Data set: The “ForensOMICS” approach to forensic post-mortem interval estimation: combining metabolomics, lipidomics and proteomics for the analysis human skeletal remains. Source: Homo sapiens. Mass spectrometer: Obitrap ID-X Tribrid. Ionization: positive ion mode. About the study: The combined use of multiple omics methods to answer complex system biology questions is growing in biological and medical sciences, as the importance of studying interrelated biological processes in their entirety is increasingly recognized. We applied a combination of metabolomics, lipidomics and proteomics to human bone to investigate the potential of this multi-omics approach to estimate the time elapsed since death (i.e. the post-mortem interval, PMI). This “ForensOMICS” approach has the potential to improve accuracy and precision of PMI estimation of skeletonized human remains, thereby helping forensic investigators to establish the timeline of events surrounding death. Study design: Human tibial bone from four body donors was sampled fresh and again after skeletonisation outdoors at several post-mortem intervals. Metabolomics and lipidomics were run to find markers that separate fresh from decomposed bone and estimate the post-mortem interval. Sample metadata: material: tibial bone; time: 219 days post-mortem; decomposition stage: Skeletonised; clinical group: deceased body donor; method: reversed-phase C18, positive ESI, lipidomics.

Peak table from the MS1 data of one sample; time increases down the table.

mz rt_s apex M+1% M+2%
745.584 143 1.9e5 - -
510.186 143 1.9e5 - -
561.498 143 1.9e5 - -
524.451 143 1.8e5 - -
695.146 143 1.7e5 106 -
376.320 143 1.7e5 - -
568.477 143 1.6e5 - -
773.616 143 1.6e5 - -
674.462 144 6.8e5 41 -
461.364 144 2.4e5 - -
423.373 144 2.1e5 - -
707.491 144 2.0e5 - -
381.336 145 2.1e5 - -
399.358 145 2.1e5 - -
522.355 146 4.9e5 34 -
411.337 146 4.2e5 31 -
510.366 146 2.2e5 - -
963.736 146 2.2e5 - -
519.711 146 2.0e5 - -
679.417 146 1.8e5 - -
524.708 147 6.0e5 65 -
490.886 147 1.8e5 - -
402.358 148 4.1e5 - -
352.321 148 3.4e5 - -
962.733 148 2.8e5 - -
372.347 149 2.8e5 - -
358.310 149 2.1e5 - -
524.374 149 6.9e5 - -
406.347 149 5.2e5 39 -
747.565 149 4.4e5 - -
1080.796 149 4.2e5 - -
779.048 149 3.6e5 - -
411.373 149 2.8e5 - -
360.362 149 2.7e5 - -
876.587 149 2.1e5 95 -
581.561 149 2.1e5 - -
495.023 149 2.0e5 54 -
835.619 149 1.6e5 - -
509.698 150 4.8e5 83 -
1036.770 150 4.7e5 - -
